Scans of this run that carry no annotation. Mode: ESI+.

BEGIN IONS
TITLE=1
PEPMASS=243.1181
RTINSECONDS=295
98.9419 100
116.9545 38
134.9693 18
241.1512 12
199.0993 9
120.0507 8
150.0907 8
110.0402 7
99.9452 7
84.0446 5
154.0459 5
108.0343 4
107.0272 4
241.2462 4
102.9334 4
226.1242 4
124.0539 3
117.9582 3
121.0440 3
197.1671 3
86.0594 3
198.0921 3
98.0260 3
130.0377 3
152.9816 3
END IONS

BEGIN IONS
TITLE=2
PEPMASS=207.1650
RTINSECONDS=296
165.1136 100
207.1649 62
121.0453 59
122.0534 56
164.1059 37
149.0802 24
192.1411 17
150.0886 14
123.0606 14
163.0980 6
125.0787 6
166.1148 5
109.0433 5
108.0347 5
70.0259 3
134.0670 3
151.0927 3
94.0314 2
138.0977 2
107.0285 2
95.0511 2
82.0154 2
END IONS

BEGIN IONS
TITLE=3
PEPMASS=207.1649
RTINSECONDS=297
165.1142 100
122.0536 69
207.1658 56
121.0454 55
164.1052 37
149.0801 34
150.0877 18
123.0593 15
192.1395 14
125.0767 10
166.1169 8
135.0639 6
109.0423 5
189.0857 5
130.9722 4
132.0518 4
82.0299 4
147.0649 4
91.0174 4
80.0111 3
110.0377 3
146.0320 3
150.0324 3
163.0995 3
70.0268 3
109.0685 3
156.0507 2
107.0270 2
END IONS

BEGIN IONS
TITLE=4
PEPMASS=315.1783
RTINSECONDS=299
315.1768 100
110.0394 21
272.1185 18
70.0262 13
84.0449 13
129.0733 12
112.0545 8
120.0527 7
148.9847 7
98.9414 6
197.0803 6
159.0690 6
95.0504 5
95.0247 5
115.0587 5
313.2245 5
END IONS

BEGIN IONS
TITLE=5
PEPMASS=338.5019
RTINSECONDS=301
110.0393 100
244.1480 46
147.0856 37
129.0734 34
70.0257 31
84.0452 17
130.0583 16
217.1149 16
120.0508 15
266.1493 12
249.1149 9
240.1118 9
226.1082 8
93.0092 8
86.0612 8
245.1496 7
231.1109 7
226.1359 7
139.0653 6
84.0082 6
155.0688 6
205.0754 6
175.0794 5
292.9759 5
176.0939 5
181.0911 5
313.1752 5
166.0350 5
END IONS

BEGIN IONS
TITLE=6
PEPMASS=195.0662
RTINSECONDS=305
138.0382 100
195.0666 26
110.0395 18
123.0122 18
83.0237 6
154.0478 5
151.0972 4
98.0266 4
70.0263 4
139.0430 3
153.0389 3
135.0628 3
81.0093 3
111.0233 3
121.0458 3
132.9309 2
124.0809 2
END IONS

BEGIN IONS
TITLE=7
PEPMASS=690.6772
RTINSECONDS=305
428.2058 100
331.1505 43
673.3425 24
226.0981 23
429.2077 23
682.3500 20
195.0898 20
269.0907 20
323.1602 19
120.0510 18
278.1353 18
397.1568 18
212.1206 15
485.7342 14
485.2326 13
380.1621 13
533.7614 13
363.1672 13
395.2211 12
70.0264 11
526.2717 11
217.0607 11
623.8138 10
266.1101 10
296.1485 10
234.0887 9
314.1218 9
632.8160 9
END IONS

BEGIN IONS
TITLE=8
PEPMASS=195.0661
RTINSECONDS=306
138.0380 100
110.0391 25
195.0662 23
123.0128 10
83.0235 10
154.0469 7
98.0257 5
109.0075 5
108.0350 4
124.0819 4
139.0409 2
141.1105 2
82.0134 2
136.0692 2
124.0128 2
70.0248 2
END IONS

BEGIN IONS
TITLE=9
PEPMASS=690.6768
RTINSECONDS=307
428.2074 100
331.1498 36
429.2106 30
120.0504 25
212.1184 23
269.0918 22
673.3454 21
323.1612 21
226.0997 20
380.1639 18
229.1371 18
397.1567 17
485.2354 17
195.0910 17
682.8520 17
682.3491 16
217.0620 13
673.8463 13
526.2693 13
278.1341 12
363.1678 12
623.8110 12
296.1491 11
395.2220 10
234.0910 10
380.6658 10
216.0796 9
341.1718 9
END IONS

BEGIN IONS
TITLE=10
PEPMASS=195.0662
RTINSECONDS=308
138.0380 100
195.0655 24
110.0397 22
123.0126 16
70.0266 7
109.0075 5
98.0262 4
154.0471 4
139.0415 4
111.0229 3
151.0981 3
83.0247 3
153.0388 3
108.0369 3
END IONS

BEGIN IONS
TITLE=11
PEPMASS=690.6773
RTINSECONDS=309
428.2067 100
331.1506 39
120.0500 32
429.2094 28
269.0928 24
323.1595 24
485.2354 21
682.3519 20
226.1006 19
395.2197 17
278.1376 17
673.3458 16
380.1658 16
397.1581 15
682.8527 15
212.1202 13
229.1366 12
217.0627 12
216.0798 11
234.0908 10
623.8083 10
70.0248 10
624.3075 10
195.0915 9
235.0995 9
485.7370 9
245.1120 8
534.2625 8
END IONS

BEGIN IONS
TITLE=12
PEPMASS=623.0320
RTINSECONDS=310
540.0044 100
623.0314 75
477.9848 39
558.0152 32
393.9619 24
475.9902 24
455.9823 21
413.9703 16
331.9424 14
415.9654 14
541.0057 10
351.9499 10
289.9296 9
457.9786 7
290.9134 6
353.9456 6
269.9219 5
287.9344 5
125.9623 5
373.9543 5
329.9465 5
395.9580 5
309.9380 4
333.9384 4
311.9342 4
291.9242 4
411.9747 4
352.9380 4
END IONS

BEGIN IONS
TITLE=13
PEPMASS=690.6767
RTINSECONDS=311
428.2079 100
331.1504 32
429.2102 30
323.1591 27
226.0985 20
397.1566 18
673.3401 16
395.2211 16
195.0908 16
526.2611 15
269.0935 15
682.8539 14
682.3497 14
212.1187 14
296.1495 13
485.2357 12
278.1372 11
120.0495 11
380.1628 10
235.0993 10
217.0631 10
332.1504 10
377.2094 9
234.0899 9
314.1239 9
485.7365 9
295.1635 9
380.6644 8
END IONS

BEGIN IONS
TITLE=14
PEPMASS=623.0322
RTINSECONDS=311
540.0032 100
623.0311 87
477.9850 40
558.0133 31
475.9887 26
393.9626 24
455.9816 20
415.9655 16
331.9422 14
413.9702 14
541.0074 9
351.9505 9
289.9293 8
457.9772 7
290.9128 6
353.9453 5
291.9258 5
269.9218 5
478.9843 5
329.9446 5
373.9540 5
287.9338 4
309.9386 4
352.9344 4
311.9344 4
267.9275 4
333.9390 4
395.9573 4
END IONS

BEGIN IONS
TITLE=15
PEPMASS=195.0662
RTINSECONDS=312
138.0380 100
195.0652 32
110.0389 26
123.0135 14
83.0246 12
139.0404 8
109.0089 6
154.0489 6
98.0253 5
151.0935 3
70.0260 3
111.0234 3
99.0297 2
135.0620 2
122.0531 2
END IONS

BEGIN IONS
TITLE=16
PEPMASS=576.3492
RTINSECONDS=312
223.1367 100
183.1263 88
211.1240 81
251.1335 71
110.0395 47
326.1975 39
178.1118 25
229.1355 14
212.1258 14
116.0389 12
576.3463 12
461.2811 11
224.1387 11
138.0389 11
184.1301 10
252.1366 9
206.1076 8
217.1011 7
86.0591 6
439.2843 6
70.0258 5
324.2194 5
111.0435 5
462.2856 5
319.2037 4
327.1999 4
266.1093 4
363.1676 3
END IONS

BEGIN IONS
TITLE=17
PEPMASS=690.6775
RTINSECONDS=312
428.2060 100
331.1502 45
323.1616 31
429.2110 26
226.0998 21
212.1199 19
380.1606 17
269.0910 17
278.1358 17
229.1377 16
234.0906 15
296.1479 14
682.8523 14
120.0514 14
195.0908 13
673.3448 13
682.3527 12
397.1578 12
526.2659 11
485.2345 11
395.2210 11
623.8120 10
674.3472 10
533.7651 10
70.0269 9
485.7332 9
683.3522 9
363.1667 8
END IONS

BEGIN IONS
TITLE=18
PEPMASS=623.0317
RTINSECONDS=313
540.0035 100
623.0306 84
477.9842 37
558.0139 29
393.9622 22
475.9898 20
455.9821 20
415.9652 15
413.9698 14
331.9426 13
541.0071 9
351.9494 8
289.9298 8
457.9797 5
373.9548 5
353.9468 5
287.9332 4
333.9388 4
269.9210 4
125.9615 4
311.9362 4
290.9130 4
395.9578 4
478.9843 4
291.9257 4
352.9338 4
559.0167 4
349.9545 3
END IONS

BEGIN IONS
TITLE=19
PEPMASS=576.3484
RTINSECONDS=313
223.1363 100
251.1327 63
211.1232 61
183.1273 58
110.0395 44
326.1950 26
178.1109 19
224.1372 17
229.1354 13
252.1347 13
116.0395 11
138.0384 11
461.2823 9
70.0258 8
184.1291 8
576.3470 8
327.2007 7
212.1272 6
217.0985 5
86.0602 5
111.0429 5
206.1072 4
462.2856 4
439.2805 3
330.1849 2
266.1093 2
120.0503 2
314.1569 2
END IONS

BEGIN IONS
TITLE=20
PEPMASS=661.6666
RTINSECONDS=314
341.1702 100
244.1116 73
120.0503 17
245.1053 13
397.1544 13
269.0944 13
380.1621 12
278.1353 12
342.1738 11
633.3161 10
395.2143 9
485.2342 9
147.0492 8
203.0796 8
659.3517 8
296.1485 7
526.2673 7
324.1449 7
227.0831 7
229.1343 7
217.1105 6
488.2463 6
632.8198 6
363.1665 6
623.8136 6
110.0384 5
104.0212 5
377.2113 5
END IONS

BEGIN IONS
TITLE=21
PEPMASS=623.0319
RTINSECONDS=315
540.0037 100
623.0309 81
477.9846 40
558.0139 34
475.9889 28
393.9626 26
455.9823 22
413.9698 17
415.9649 16
331.9421 15
541.0068 10
351.9503 10
289.9297 9
287.9343 7
457.9784 6
290.9137 6
373.9548 6
353.9469 5
269.9221 5
478.9829 5
291.9254 4
352.9341 4
333.9379 4
125.9614 4
395.9608 4
391.9669 4
311.9342 4
247.9148 4
END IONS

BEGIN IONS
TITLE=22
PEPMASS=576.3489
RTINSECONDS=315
223.1362 100
251.1337 83
211.1237 74
183.1267 71
110.0398 34
326.1968 26
229.1361 22
224.1387 17
178.1122 16
212.1269 15
301.1276 14
116.0402 13
252.1374 12
70.0263 12
461.2820 12
327.1986 11
206.1079 10
138.0378 9
576.3467 9
184.1305 8
314.1601 6
439.2859 5
462.2787 4
155.0586 4
324.2186 4
120.0513 4
330.1787 3
179.1165 3
END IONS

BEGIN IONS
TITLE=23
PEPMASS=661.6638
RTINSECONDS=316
341.1717 100
244.1117 64
120.0501 18
245.1043 17
278.1382 13
342.1754 12
397.1569 12
269.0902 11
485.2407 10
573.3092 10
380.1635 9
395.2188 9
147.0482 8
296.1449 7
217.1141 7
363.1671 7
104.0188 7
526.2626 7
235.1045 7
183.1261 6
301.1273 6
624.3109 6
195.0901 6
533.7634 6
367.2268 5
623.8103 5
227.0810 5
106.0161 5
END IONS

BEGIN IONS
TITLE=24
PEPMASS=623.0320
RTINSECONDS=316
540.0040 100
623.0311 87
477.9858 41
558.0145 33
393.9630 27
455.9822 25
475.9889 24
413.9698 19
415.9649 16
331.9432 14
351.9510 11
541.0076 10
289.9288 10
457.9778 8
287.9332 6
290.9135 6
269.9225 6
353.9455 6
291.9254 6
329.9490 6
333.9386 5
395.9594 5
373.9565 4
311.9352 4
125.9623 4
309.9412 4
411.9755 4
349.9531 4
END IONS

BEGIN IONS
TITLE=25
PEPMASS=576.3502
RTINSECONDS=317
223.1360 100
251.1337 79
211.1244 75
183.1264 65
110.0395 50
326.1943 37
178.1101 28
301.1278 23
116.0387 19
229.1378 17
576.3471 16
224.1376 13
184.1306 11
212.1252 11
461.2811 10
252.1351 10
206.1072 7
70.0266 7
138.0386 7
327.1969 5
330.1790 5
462.2798 4
324.2178 4
348.1944 4
234.1089 4
120.0511 4
86.0599 4
235.1000 3
END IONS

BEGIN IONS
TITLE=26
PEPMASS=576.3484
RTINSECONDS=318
223.1363 100
251.1329 72
211.1243 68
183.1263 53
110.0396 37
326.1957 23
178.1099 20
301.1277 19
229.1375 16
116.0398 15
224.1390 15
252.1379 11
576.3464 11
138.0374 11
461.2860 10
184.1291 9
70.0265 8
212.1284 8
217.0986 8
86.0600 4
327.1964 4
235.1038 4
324.2175 4
206.1074 4
179.1136 4
111.0420 3
127.0562 3
234.1070 3
END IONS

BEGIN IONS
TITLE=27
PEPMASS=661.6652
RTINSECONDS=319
341.1701 100
244.1137 58
342.1735 22
120.0504 19
278.1337 14
245.1099 12
269.0928 10
296.1451 9
397.1530 9
623.8109 9
395.2221 8
489.2404 8
485.2396 8
526.2640 8
380.1606 8
363.1645 8
377.2068 7
367.2246 7
217.1115 7
110.0370 7
183.1267 6
533.7722 6
573.3135 6
645.3459 6
633.3118 5
203.0851 5
147.0479 5
181.0767 5
END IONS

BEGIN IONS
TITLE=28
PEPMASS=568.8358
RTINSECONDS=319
230.0955 100
226.0996 32
468.2388 31
213.0662 21
339.1901 15
231.0987 13
469.2390 12
129.0734 11
70.0271 11
198.1057 10
340.1922 10
214.0696 9
567.3216 8
229.1358 7
243.1182 7
303.1788 7
133.0330 7
116.0398 7
156.0523 6
553.3340 6
223.1296 6
183.1245 6
440.2457 6
456.2864 5
244.1181 5
197.1071 5
227.1021 5
171.0509 5
END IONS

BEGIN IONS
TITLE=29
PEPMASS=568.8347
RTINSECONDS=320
230.0943 100
226.1000 30
339.1917 23
468.2414 20
70.0263 15
129.0733 13
303.1769 11
213.0660 11
231.0905 11
453.2794 8
469.2437 8
229.1339 7
244.1123 7
84.0428 6
133.0321 6
143.0564 6
567.3052 6
225.1172 6
245.0961 5
458.2168 5
130.0758 5
171.0552 5
354.1569 5
438.2535 5
538.3629 4
214.0719 4
END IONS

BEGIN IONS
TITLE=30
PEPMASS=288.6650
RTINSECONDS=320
110.0390 100
223.1363 53
178.1109 45
116.0396 34
251.1331 26
70.0267 17
206.1086 8
138.0370 8
111.0424 6
86.0614 6
224.1412 5
179.1146 5
95.0254 5
93.0092 5
181.0850 3
120.0516 3
83.0252 3
183.1247 2
84.0437 2
252.1411 2
117.0417 2
END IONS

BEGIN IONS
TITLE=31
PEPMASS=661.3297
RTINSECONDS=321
303.1777 100
341.1707 77
244.1108 50
245.0981 19
269.0899 16
342.1750 15
147.0486 13
229.1349 12
485.2352 12
120.0485 11
377.2122 10
659.3744 10
278.1344 9
623.8094 8
195.0912 8
489.2284 8
617.3653 8
380.1562 8
397.1591 8
367.2281 7
632.8209 6
268.1481 6
395.2183 6
526.2701 6
380.6603 6
171.0533 6
343.1732 6
485.7374 5
END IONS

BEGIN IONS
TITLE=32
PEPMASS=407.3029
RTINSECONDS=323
315.1717 100
287.1745 77
333.1820 70
297.1586 53
259.1057 47
269.1629 39
245.0870 33
316.1776 22
241.0926 22
334.1851 19
288.1781 18
227.0743 17
209.0634 17
199.0430 16
231.0727 14
129.0720 14
223.0813 13
279.1475 13
306.1918 13
213.0609 13
70.0254 12
273.1199 12
255.1137 12
251.1506 12
217.0529 12
195.0476 10
351.1899 10
387.1942 10
END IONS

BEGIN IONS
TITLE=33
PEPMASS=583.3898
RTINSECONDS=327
303.1771 100
304.1808 22
558.0071 11
171.0523 7
129.0716 7
183.1243 5
136.0493 5
211.1249 5
155.0570 4
110.0417 4
END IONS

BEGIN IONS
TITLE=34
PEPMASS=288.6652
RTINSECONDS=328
110.0392 100
223.1362 49
178.1107 33
251.1322 25
116.0402 16
70.0270 15
86.0597 13
111.0409 8
138.0373 8
206.1086 5
224.1382 5
179.1122 5
183.1267 5
93.0102 4
181.0876 4
155.0646 3
166.0345 3
233.1208 2
274.1986 2
95.0230 2
END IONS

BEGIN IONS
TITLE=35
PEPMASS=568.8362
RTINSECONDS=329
230.0946 100
226.0976 27
468.2368 26
213.0686 16
231.0781 14
129.0736 12
566.3550 12
339.1926 11
70.0281 11
469.2479 10
211.1222 10
133.0334 10
199.0896 7
567.3151 6
303.1768 6
229.1323 6
341.1982 6
171.0564 5
197.1063 5
356.2065 5
198.1036 5
470.2924 5
311.2052 5
END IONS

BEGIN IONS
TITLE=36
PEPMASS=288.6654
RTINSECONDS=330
110.0395 100
223.1367 65
116.0396 42
178.1112 41
251.1347 19
70.0258 17
138.0387 10
86.0606 9
179.1132 6
206.1077 6
224.1442 5
111.0438 5
83.0231 4
117.0410 4
95.0282 4
234.1042 3
183.1268 3
139.0414 3
193.1108 3
218.1092 3
252.1337 2
84.0451 2
END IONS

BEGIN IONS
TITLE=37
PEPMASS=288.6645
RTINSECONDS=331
110.0393 100
223.1362 56
178.1110 38
116.0394 30
251.1326 29
70.0262 19
224.1401 8
206.1083 8
111.0429 8
138.0372 7
179.1131 6
86.0605 5
155.0632 4
183.1272 3
234.1042 3
93.0116 3
139.0396 2
129.0717 2
181.0856 2
83.0245 2
252.1339 2
END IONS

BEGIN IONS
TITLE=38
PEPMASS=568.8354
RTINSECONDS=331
230.0954 100
468.2427 36
231.0795 22
339.1892 21
226.1008 19
213.0661 10
70.0281 8
129.0753 8
244.1202 8
567.3113 7
469.2475 7
243.1129 6
270.9046 6
303.1747 6
198.1024 5
408.2105 5
95.0504 5
168.0612 5
206.1065 5
171.0540 5
END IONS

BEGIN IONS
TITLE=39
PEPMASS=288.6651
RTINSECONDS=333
110.0395 100
223.1360 52
178.1109 36
251.1331 32
116.0389 27
70.0265 20
111.0432 13
138.0388 9
224.1382 7
86.0607 7
179.1143 7
206.1070 5
183.1275 4
93.0107 3
252.1348 3
211.1243 3
155.0667 3
120.0519 3
83.0233 3
233.1198 2
234.1041 2
175.0940 2
END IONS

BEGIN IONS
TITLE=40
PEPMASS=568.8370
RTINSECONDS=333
230.0952 100
468.2399 22
231.0951 15
226.0975 14
213.0662 14
339.1906 11
129.0713 9
214.9521 9
469.2385 8
244.1112 6
70.0256 6
133.0309 5
566.3680 5
340.1815 4
END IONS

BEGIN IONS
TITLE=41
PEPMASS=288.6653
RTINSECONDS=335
110.0395 100
223.1361 49
116.0399 34
251.1333 28
178.1104 28
70.0262 10
95.0274 7
224.1382 6
138.0391 6
206.1088 6
86.0616 5
111.0425 5
179.1148 4
93.0087 4
233.1225 3
71.0282 3
252.1316 3
166.0376 2
123.0241 2
183.1275 2
234.1086 2
83.0237 2
END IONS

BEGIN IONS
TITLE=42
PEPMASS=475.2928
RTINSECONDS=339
307.0964 100
251.0298 99
363.1621 59
364.1645 17
308.0997 14
252.0338 13
317.1944 4
325.1112 4
147.0910 3
174.9926 3
419.2259 3
178.9357 3
70.0262 2
381.1705 2
253.0361 2
END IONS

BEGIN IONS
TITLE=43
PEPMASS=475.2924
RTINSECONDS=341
251.0294 100
307.0964 95
363.1623 58
364.1652 19
252.0332 18
308.1003 18
229.1380 5
269.0426 5
317.1981 5
147.0907 4
309.0984 4
70.0247 4
325.1101 3
186.9710 3
86.0600 3
420.2308 3
419.2284 3
302.1607 2
143.0540 2
174.9896 2
END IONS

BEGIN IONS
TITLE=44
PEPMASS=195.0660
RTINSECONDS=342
138.0379 100
110.0390 30
195.0650 28
123.0112 20
124.0819 10
83.0245 9
154.0452 7
70.0261 7
109.0087 4
69.0028 4
153.0413 3
169.1130 3
116.9386 3
150.0899 3
123.0635 3
END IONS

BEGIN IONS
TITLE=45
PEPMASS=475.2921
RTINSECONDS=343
251.0305 100
307.0978 73
363.1616 42
252.0327 17
308.0997 14
364.1662 12
473.3439 4
317.1913 4
172.9538 4
104.9583 3
147.0927 3
183.1257 3
184.8700 2
253.0358 2
229.1301 2
214.9485 2
END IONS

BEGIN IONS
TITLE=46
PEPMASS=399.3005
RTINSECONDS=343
399.3003 100
317.1932 10
318.1968 4
340.3467 3
129.0730 2
120.0510 2
184.8660 2
110.0385 2
END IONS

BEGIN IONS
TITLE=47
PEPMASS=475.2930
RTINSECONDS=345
251.0293 100
307.0966 58
363.1620 45
364.1642 14
308.0993 12
252.0360 11
104.9584 3
172.9576 3
419.2258 3
253.0346 3
365.1653 3
223.1385 2
70.0257 2
254.9653 2
129.0744 2
END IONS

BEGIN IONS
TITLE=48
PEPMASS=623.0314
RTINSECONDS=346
540.0035 100
623.0318 76
477.9853 40
558.0144 32
475.9899 25
393.9631 25
455.9822 18
415.9644 14
413.9695 13
331.9434 13
541.0060 10
351.9496 9
289.9286 8
395.9597 6
457.9787 6
333.9388 5
291.9255 5
373.9562 5
559.0181 5
269.9226 4
478.9860 4
329.9490 4
353.9464 4
287.9355 4
602.0216 4
354.9306 4
125.9616 4
290.9142 3
END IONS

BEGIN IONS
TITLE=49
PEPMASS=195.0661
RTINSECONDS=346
138.0381 100
110.0390 28
123.0135 23
195.0656 20
70.0265 8
154.0501 6
98.0269 6
111.0243 4
83.0243 3
139.0431 3
109.0057 3
END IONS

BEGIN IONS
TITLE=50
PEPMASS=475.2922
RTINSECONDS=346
251.0301 100
307.0972 71
363.1620 45
252.0326 15
364.1659 15
308.1002 13
104.9615 4
186.9740 4
331.2119 3
229.1364 3
365.1692 3
419.2265 2
147.0892 2
174.9903 2
END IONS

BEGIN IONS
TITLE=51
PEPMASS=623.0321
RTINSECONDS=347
540.0037 100
623.0316 79
477.9846 42
558.0148 36
393.9627 25
455.9825 24
475.9897 23
413.9703 18
415.9653 15
331.9422 15
541.0049 11
351.9506 10
289.9298 9
457.9773 7
269.9212 7
353.9460 6
395.9583 6
290.9147 5
287.9339 5
125.9620 5
291.9262 5
373.9559 5
333.9386 5
311.9334 4
349.9550 4
274.9180 4
309.9385 4
559.0182 4
END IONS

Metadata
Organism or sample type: Paenibacillus
MS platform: impact HD
Preparation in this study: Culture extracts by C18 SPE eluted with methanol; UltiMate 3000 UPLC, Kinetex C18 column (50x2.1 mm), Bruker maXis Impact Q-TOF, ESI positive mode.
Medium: BHI
Material: bacterial culture extract
Time: 48 h
Dataset: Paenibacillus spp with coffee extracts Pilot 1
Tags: Paenibacillus, Coffee
